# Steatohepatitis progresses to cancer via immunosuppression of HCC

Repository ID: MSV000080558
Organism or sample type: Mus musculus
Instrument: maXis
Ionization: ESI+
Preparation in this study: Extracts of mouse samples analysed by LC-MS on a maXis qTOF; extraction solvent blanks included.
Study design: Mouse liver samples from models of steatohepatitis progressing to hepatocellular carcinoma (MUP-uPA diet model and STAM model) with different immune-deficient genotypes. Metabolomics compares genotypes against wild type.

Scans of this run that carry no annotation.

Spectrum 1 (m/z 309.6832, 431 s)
> 50 %: 298.1757	298.6760 | 15–50 %: 257.1511	287.1680 | 4–15 %: 149.1009	184.0708	189.0896	193.1251	211.1063	213.1041	216.1069	239.1230	248.1452	266.1565	271.9053	306.1465	307.1945	307.6762

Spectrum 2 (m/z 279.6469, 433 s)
> 50 %: 184.0739 | 15–50 %: 104.1073	105.0692	118.0891	129.9955	154.9374	162.9481	167.0311	192.9648	194.9712	210.9723	216.9697	226.0135	233.0052	237.9285	240.0905	246.9865	251.0381

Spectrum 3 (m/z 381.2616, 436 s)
> 50 %: 381.2624 | 4–15 %: 84.0784	113.0369	137.0466	145.0998	159.1111	200.0756	237.0158	289.1441	331.2067	331.6716	339.2643	357.2562	371.2004	379.1861	379.2675	379.3288	379.3499

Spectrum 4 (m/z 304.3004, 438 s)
> 50 %: 304.2986 | 15–50 %: 212.2345	213.2433	302.3036 | 4–15 %: 91.0517	107.0847	110.9754	115.0349	125.0019	131.0031	162.0472	167.1068	177.1115	181.0891	184.0328	184.0751	245.1172	251.1758

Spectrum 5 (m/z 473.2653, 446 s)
> 50 %: 433.2338 | 15–50 %: 195.0039	313.2743	415.2222	449.2050	473.2678 | 4–15 %: 125.0645	146.0065	154.9478	228.9765	229.1964	274.7997	299.2569	314.2817	323.6562	467.2163	471.2918	471.3545

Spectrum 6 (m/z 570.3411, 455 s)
> 50 %: 516.3048	570.3416 | 15–50 %: 122.0607	158.0824	176.0932	220.0396	276.0638	517.3126 | 4–15 %: 123.0661	140.0747	159.0836	177.1075	339.1887	425.3646	496.3358	534.3109	545.3098	568.3369

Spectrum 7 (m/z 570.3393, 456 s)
> 50 %: 122.0591	516.3077	570.3409 | 15–50 %: 158.0810	176.0932	220.0349	276.0662	425.3370	517.3152 | 4–15 %: 116.0690	248.0364	275.1202	284.2867	313.2820	395.2249	478.2608	522.3136	568.2617

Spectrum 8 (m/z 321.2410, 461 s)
> 50 %: 321.2408 | 4–15 %: 83.0843	109.1051	130.1431	137.1381	151.0995	183.0676	208.0379	232.1453	250.1489	265.1411	290.1695	291.1812	300.2071	319.2238 | ≤ 4 %: 81.0671	93.0682	218.1043

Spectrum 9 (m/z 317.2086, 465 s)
> 50 %: 317.2085 | 15–50 %: 95.0901	296.1619	314.1994 | 4–15 %: 79.0546	86.0968	130.9984	171.0762	176.0329	184.0477	185.1158	198.0600	206.1156	213.1501	225.1002	229.9520	275.0576	315.3085

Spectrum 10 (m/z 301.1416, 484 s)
> 50 %: 301.1385 | 4–15 %: 82.9443	109.1031	132.0016	157.1009	165.0875	195.1041	196.0817	207.0184	212.1281	212.2375	226.9492	241.1291	253.8255	280.1341	281.2606	283.2614	299.1806

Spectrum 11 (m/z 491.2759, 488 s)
> 50 %: 491.2710 | 15–50 %: 251.0310	353.2997 | 4–15 %: 144.0385	161.1328	165.0941	169.1003	191.0438	197.0267	200.0710	259.2144	322.3165	339.2944	355.2132	399.2246	410.2177	442.7069	488.3346

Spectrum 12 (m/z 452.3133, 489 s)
> 50 %: 452.3185 | 15–50 %: 280.3003	298.3102 | 4–15 %: 120.0128	149.1302	155.0138	180.0293	286.0662	299.3128	299.6793	378.2733	380.7793	409.2772	423.2600	433.2835	434.3092	438.2942	450.3591

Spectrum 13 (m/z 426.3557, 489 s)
> 50 %: 426.3548 | 15–50 %: 85.0273	219.1752	424.2743 | 4–15 %: 83.0456	134.1044	147.1175	161.1306	167.0750	175.1501	187.1439	196.9728	201.0057	202.1684	205.1600	213.9891	395.3298	407.3539

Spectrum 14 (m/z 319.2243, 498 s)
> 50 %: 319.2268 | 4–15 %: 131.0044	131.0892	166.0831	184.0766	187.0016	212.1013	217.1959	237.1383	263.1538	265.1721	266.1711	277.0284	277.1763	302.2287	306.1900	308.1952	317.6827

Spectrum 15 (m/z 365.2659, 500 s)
> 50 %: 363.2548	365.2657 | 15–50 %: 123.0429	249.1904	289.1194	345.2763	363.2874 | 4–15 %: 81.0732	124.0441	202.0226	237.1622	269.0681	329.6506	337.2083	339.0837	340.2285	346.2884	359.2582

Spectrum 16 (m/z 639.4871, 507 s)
> 50 %: 339.2229	357.2313	639.4855 | 15–50 %: 340.2276	358.2345	375.2415 | 4–15 %: 321.2064	322.2165	338.2506	357.1902	376.2446	414.1809	421.7448	477.3078	489.3594	511.3253	538.5213	539.5273

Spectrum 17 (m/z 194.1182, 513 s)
> 50 %: 194.1159 | 15–50 %: 135.0488 | 4–15 %: 136.0443	136.1191	149.0134	186.1104	187.1263

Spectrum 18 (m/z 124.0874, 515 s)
> 50 %: 124.0869 | 4–15 %: 84.9588

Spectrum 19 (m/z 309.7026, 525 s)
> 50 %: 298.1921	298.6974 | 15–50 %: 95.0896	109.1004	121.0983	146.0671	187.1002	209.0441	230.1456	239.1582	240.1656	247.1555	248.1591	249.1761	251.1326	257.1660	307.1962	307.6990

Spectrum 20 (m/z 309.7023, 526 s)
> 50 %: 298.1950	298.6975 | 15–50 %: 239.1578	248.1589	295.6974	307.1973 | 4–15 %: 97.9906	159.0986	161.1311	222.1579	228.1454	230.1573	236.2418	257.1675	278.1894	286.6901	287.1869	307.7069

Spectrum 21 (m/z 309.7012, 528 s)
> 50 %: 298.1924 | 15–50 %: 119.0830	239.1589	298.6979	299.2020	307.2005	307.7004 | 4–15 %: 176.1420	223.1408	230.1478	240.1626	248.1586	265.2515	277.6907	286.6833	287.1914	296.1913	300.1821

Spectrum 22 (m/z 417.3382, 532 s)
> 50 %: 137.0594	417.3435 | 15–50 %: 95.0843	177.0900	267.1778	399.3296 | 4–15 %: 144.9810	151.0580	170.1685	173.0235	183.1183	191.1042	194.1667	283.1724	346.2232	405.2554	415.2199	415.2923

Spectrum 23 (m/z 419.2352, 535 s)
> 50 %: 137.0634	419.2303 | 15–50 %: 121.0643	137.1415	149.1352	183.0400	187.1530	197.0619	213.1661	270.1578	295.2500	332.1614	335.1742	337.2098	346.2430	390.1926	417.2989	417.3331

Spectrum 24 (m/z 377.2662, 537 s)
> 50 %: 377.2661 | 15–50 %: 374.7591	375.2643 | 4–15 %: 123.1167	130.9977	149.0128	150.1376	179.1445	243.1356	337.2009	338.2065 | ≤ 4 %: 94.0154	121.0338	122.0247	197.1233	272.9114	299.1310	355.2637

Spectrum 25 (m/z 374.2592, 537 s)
> 50 %: 374.2600 | 4–15 %: 131.0014	149.0135	167.0229	243.1461	337.2071 | ≤ 4 %: 123.1154	133.1006	137.1275	197.1261	206.1207	223.0461	263.2399	319.1976	338.2113	338.8282	339.2201	364.2614

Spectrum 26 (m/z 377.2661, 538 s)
> 50 %: 377.2660 | 15–50 %: 374.7615	375.2628 | 4–15 %: 337.2042	375.7599 | ≤ 4 %: 131.0038	149.0116	243.1455	338.2121	374.2581

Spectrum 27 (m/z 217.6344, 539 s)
> 50 %: 149.0117	206.1259 | 15–50 %: 131.0001	137.1340	167.0205	197.1209 | 4–15 %: 99.0774	100.9890	107.0863	109.1000	110.1032	119.0011	150.0184	197.0907	203.0650	207.1298	208.1265	215.1288

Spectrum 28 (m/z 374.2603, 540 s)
> 50 %: 374.2580 | 15–50 %: 337.2038 | 4–15 %: 81.0691	95.0836	149.0123	167.0233	197.1211	319.1993	372.3161 | ≤ 4 %: 113.0287	131.0019	165.1300	174.9673	187.1544	263.2426	264.2385	348.2251	355.2144

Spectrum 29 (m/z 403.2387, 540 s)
> 50 %: 403.2388 | 15–50 %: 228.1385	373.1922 | 4–15 %: 173.0859	174.0931	188.1066	198.0935	202.1225	216.1388	347.1777	388.2129 | ≤ 4 %: 213.1098	332.1564	345.1591	348.1835	349.1977	359.1763	387.2070

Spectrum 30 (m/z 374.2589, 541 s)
> 50 %: 374.2589 | 15–50 %: 337.2047 | 4–15 %: 83.0829	95.0881	117.8833	130.9996	149.0617	200.8390	223.0536	245.2324	338.1760	355.2113 | ≤ 4 %: 130.0834	163.1480	243.1563	283.0520	324.1894	352.7161

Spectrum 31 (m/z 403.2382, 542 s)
> 50 %: 403.2380 | 4–15 %: 174.0918	188.1083	202.1219	213.1158	228.1410	373.1913	388.2135 | ≤ 4 %: 173.0838	187.1012	189.1131	229.1378	333.1559	347.1816	358.1681	374.1994	389.2160	401.2649

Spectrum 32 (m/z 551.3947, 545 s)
> 50 %: 374.2562 | 15–50 %: 197.1198	337.2079	374.7638 | 4–15 %: 149.0144	167.0234	206.1291	243.1468	319.1963	374.1954	375.2604	375.7551	376.7606	551.3920

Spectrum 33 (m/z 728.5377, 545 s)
> 50 %: 374.2594	374.7600	377.2647 | 15–50 %: 337.2071	375.2601	551.3970	551.9021 | 4–15 %: 131.0018	197.1224	206.1307	319.1947	355.2184	378.2701	552.4053	552.9052

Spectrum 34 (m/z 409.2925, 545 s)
> 50 %: 409.2921 | 15–50 %: 335.1679 | 4–15 %: 155.0138	184.0462	197.1205	207.1753	212.1539	245.0256	260.2383	262.1624	272.0654	317.2697	317.2965	333.2654	337.2061	345.2137	353.1711	392.7595

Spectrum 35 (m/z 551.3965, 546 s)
> 50 %: 374.2594 | 15–50 %: 337.2035	374.7603	551.4001 | 4–15 %: 131.0004	319.1899	338.2099	375.2656	393.2385

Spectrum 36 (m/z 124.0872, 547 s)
> 50 %: 124.0879 | 4–15 %: 96.0439

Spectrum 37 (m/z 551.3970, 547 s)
> 50 %: 374.2584 | 15–50 %: 197.1219	206.1256	243.1530	374.7596	375.2703 | 4–15 %: 81.0613	95.0872	110.0798	131.0031	149.0112	227.1786	337.2088	375.7726	393.2400	394.7839	496.6816	504.1519

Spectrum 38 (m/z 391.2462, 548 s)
> 50 %: 391.2472 | 4–15 %: 123.0441	389.2306 | ≤ 4 %: 118.9175	124.0503	125.0991	137.0599	161.9585	174.9924	189.0480	231.1146	261.1967	279.1227	368.2936	371.2757	373.3069	374.7568	389.2888

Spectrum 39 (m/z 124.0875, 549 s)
> 50 %: 124.0856 | 4–15 %: 122.0277

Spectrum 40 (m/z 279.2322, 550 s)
> 50 %: 81.0721	82.0728	85.0620	109.1052	123.1112	163.0984	166.1320	173.1300	234.0681	237.9351	255.1623 | 15–50 %: 84.0814	95.0863	111.1165	149.0269	151.1105	183.1416	255.1219

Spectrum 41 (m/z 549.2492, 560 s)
> 50 %: 549.2480 | 4–15 %: 184.0745	420.2310	461.1983	521.2490 | ≤ 4 %: 104.1065	142.0263	371.2204	405.2065	413.2208	419.1868	419.2177	421.2317	433.2165	434.2080	448.2304	493.2350	522.2590

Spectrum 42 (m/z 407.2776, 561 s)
> 50 %: 407.2780 | 4–15 %: 123.0447	138.0567	174.0313	249.2225	337.2021	347.1328	354.0310	375.1916	389.3097 | ≤ 4 %: 182.9746	220.1333	221.1894	243.2085	313.1852	323.1883	325.2119	343.1914

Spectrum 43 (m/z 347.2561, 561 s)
> 50 %: 347.2565 | 4–15 %: 80.9485	85.0664	135.1179	177.1608	185.0782	189.1701	202.1269	220.1750	223.0620	303.1807	322.2291	324.7069	325.2386	326.1950	341.2714	345.2291 | ≤ 4 %: 269.9144

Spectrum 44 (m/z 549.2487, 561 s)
> 50 %: 549.2482 | 15–50 %: 521.2526 | 4–15 %: 104.1084	115.9633	184.0739	405.3469	420.2272	434.2042	461.1963	492.2185	493.2615 | ≤ 4 %: 406.2070	421.2249	422.2475	433.2069	463.2097	522.2628	528.5024

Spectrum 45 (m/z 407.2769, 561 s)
> 50 %: 407.2794 | 4–15 %: 95.0850	123.1194	131.0785	157.1041	189.9731	191.1156	335.1960	337.2079	371.2112	375.0194	381.2434	389.3030	390.2335	390.3121	402.2435	405.1996	405.3418

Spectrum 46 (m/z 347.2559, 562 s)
> 50 %: 347.2552 | 15–50 %: 345.2480 | 4–15 %: 103.1372	135.1175	147.0361	150.0942	167.0245	218.2073	231.1465	259.0811	260.9363	261.1482	285.1735	290.1671	298.1027	307.1194	338.2716 | ≤ 4 %: 129.0690

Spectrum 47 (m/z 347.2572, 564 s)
> 50 %: 347.2546 | 4–15 %: 106.0654	128.1082	149.1343	172.0855	179.0670	191.1845	193.0458	259.1966	295.1877	298.1650	302.1149	321.1210	345.2355

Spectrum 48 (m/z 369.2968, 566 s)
> 50 %: 369.2988 | 4–15 %: 132.0975	135.1176	147.0120	159.0080	215.0246	234.2273	241.1679	282.2820	321.1992	329.1970	334.3009	335.0353	341.1768	354.3035	355.1918 | ≤ 4 %: 215.1799	323.1567

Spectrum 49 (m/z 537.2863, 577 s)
> 50 %: 537.2855 | 4–15 %: 104.0379	133.1110	142.0269	184.0735	371.2627	372.2425	376.2698	376.7788	393.2058	413.2556	422.2429	437.2772	449.2336	509.2948	510.2940	522.2612	535.2963

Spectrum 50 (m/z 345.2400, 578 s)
> 50 %: 345.2408 | 4–15 %: 81.0717	91.0539	141.0731	147.1186	151.1108	161.1314	167.0241	175.0402	184.0755	193.1064	240.2322	241.2336	271.1280	287.1988	289.1493	335.2117	343.2191

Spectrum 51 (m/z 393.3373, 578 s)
> 50 %: 123.0436	375.3264	393.3405 | 15–50 %: 124.0473	376.3323 | 4–15 %: 75.0661	105.0780	131.0777	137.0624	144.1761	165.0945	181.0473	187.1476	229.1991	299.1545	339.2158	372.2562	372.7625

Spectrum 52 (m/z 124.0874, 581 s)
> 50 %: 124.0881 | 4–15 %: 82.9431

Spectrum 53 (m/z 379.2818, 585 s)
> 50 %: 379.2831 | 4–15 %: 339.1518	377.2726 | ≤ 4 %: 109.1109	125.1292	142.9784	157.0113	177.9892	182.2344	189.0217	231.0616	236.0925	281.2405	331.2653	336.1619	337.1945	353.2041	359.3150

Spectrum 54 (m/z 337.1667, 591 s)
> 50 %: 337.1703 | 15–50 %: 130.9970	157.0248	171.0825	189.0080	205.0216	225.0465	243.2170	264.2662	268.0943	292.2728	335.2530 | 4–15 %: 81.0711	95.0856	197.0075	235.1313	263.2369	319.1985

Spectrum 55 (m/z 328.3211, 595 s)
> 50 %: 328.3180 | 15–50 %: 245.2261 | 4–15 %: 95.0828	111.1249	123.0806	149.1248	151.1145	158.0643	165.1247	215.1381	263.2375	281.2457	292.7423	309.2758	310.3180	311.2969	317.7057	318.2344

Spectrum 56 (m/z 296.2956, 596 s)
> 50 %: 296.2994 | 4–15 %: 100.0750	111.1225	128.1090	133.1002	135.1187	157.0874	162.1328	179.1391	212.2007	240.2312	251.1648	260.1758	283.1953	284.1548	292.1878	292.2145	293.1460

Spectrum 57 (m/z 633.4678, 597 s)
> 50 %: 216.0629	633.4700 | ≤ 4 %: 198.0533	217.0659	631.4059	631.4728

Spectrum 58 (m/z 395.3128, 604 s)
> 50 %: 395.3111 | 15–50 %: 337.1998 | 4–15 %: 86.1000	111.0824	135.1164	136.0223	197.1220	201.1592	205.0421	234.9849	276.0448	290.2800	308.2998	333.3172	351.0606	359.1559	393.3175	393.3438

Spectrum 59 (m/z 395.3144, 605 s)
> 50 %: 395.3143 | 4–15 %: 123.0408	140.9806	183.1166	189.0128	189.0928	229.1508	237.1470	256.2172	259.1183	265.0725	322.2969	325.2405	352.0995	357.2992	393.2329	393.3201	393.7806

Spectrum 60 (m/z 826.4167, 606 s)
> 50 %: 826.4208 | 15–50 %: 184.0759	204.0945	261.1833	519.3781	522.3668	566.5494	580.3945	582.3659	583.3843	626.3638	764.4095	765.4402 | 4–15 %: 200.1533	520.3944	537.4019	563.3723	703.3754

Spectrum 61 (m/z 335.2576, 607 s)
> 50 %: 335.2562 | 15–50 %: 333.2949 | 4–15 %: 89.0547	105.0677	130.9967	140.0714	193.1267	196.1452	205.1469	225.0415	235.1665	247.1130	285.2961	302.7391	305.9996	315.2742	331.2158	331.2429

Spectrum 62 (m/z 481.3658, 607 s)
> 50 %: 478.3345	481.3610 | 15–50 %: 81.0716	181.1074	197.1211	198.0326	198.9279	201.0542	204.1440	224.0482	287.7987	298.1837	364.8922	407.3495	436.3248	448.3690	451.3610	479.2789

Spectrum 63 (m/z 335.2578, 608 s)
> 50 %: 335.2597 | 4–15 %: 123.1004	154.9985	157.0605	171.0356	171.1157	179.1261	183.1420	185.0555	185.1328	185.1711	186.1234	195.1373	298.1651	325.1086	333.1051	333.1672	333.3099

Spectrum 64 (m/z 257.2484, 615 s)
> 50 %: 257.2509 | 4–15 %: 81.0639	85.1006	89.0591	121.1047	138.0725	139.1095	145.1052	146.1175	155.1111	173.1555	215.0904	239.2417

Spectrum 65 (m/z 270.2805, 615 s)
> 50 %: 270.2837 | 4–15 %: 109.0998	111.1177	147.1150	215.1793	216.1106

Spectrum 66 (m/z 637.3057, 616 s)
> 50 %: 635.4874	637.3041 | 15–50 %: 581.2460 | 4–15 %: 147.1194	337.0239	337.2382	338.0248	393.0860	525.1815	582.2435 | ≤ 4 %: 526.1777	583.2465

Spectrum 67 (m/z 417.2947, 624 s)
> 50 %: 417.2968 | 15–50 %: 137.0587	177.0897	399.2910 | 4–15 %: 90.9769	104.0325	139.0788	149.0127	151.0551	327.1895	331.2098	339.2091	353.1865	357.2265	376.6551	389.2192	401.3420	414.7324

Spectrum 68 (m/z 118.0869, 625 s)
> 50 %: 118.0867 | ≤ 4 %: 107.1402

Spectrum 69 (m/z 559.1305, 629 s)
> 50 %: 559.1312 | 4–15 %: 145.0530	203.1825	204.1846	215.1425	281.0605	284.2455	357.0864	373.0908	411.3604	412.3648 | ≤ 4 %: 83.0868	177.1605	217.1968	229.1933	260.9404	340.2104	363.1934

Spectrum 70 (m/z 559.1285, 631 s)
> 50 %: 559.1302 | 15–50 %: 412.3685 | 4–15 %: 119.0875	145.0463	176.1548	190.1678	193.1577	201.1631	225.0604	374.0989	411.3656 | ≤ 4 %: 164.0112	183.0738	203.1854	283.1189	301.0617	316.1673	556.4396

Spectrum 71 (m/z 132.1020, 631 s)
> 50 %: 86.0964	132.1041 | 4–15 %: 97.0092	111.0196

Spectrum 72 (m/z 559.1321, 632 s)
> 50 %: 559.1368 | 15–50 %: 378.2868	378.7894	412.3698 | 4–15 %: 145.0561	177.1608	216.1835	245.1620	245.2273	254.1679	359.2527	371.1031	379.2970	415.2769	542.3715	543.9709	547.8450	557.3716

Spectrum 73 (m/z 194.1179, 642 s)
> 50 %: 194.1197 | 15–50 %: 135.0445 | 4–15 %: 107.0476	151.0672	152.0790	154.9765	177.0897

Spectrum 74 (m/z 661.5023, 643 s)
> 50 %: 661.4999 | 15–50 %: 337.2371 | 4–15 %: 175.0764	185.1697	221.1276	232.0797	271.2238	347.2468	356.2599	378.7932	409.2693	417.3882	524.4993	535.3851	537.2523	627.5015	658.4663	659.3758
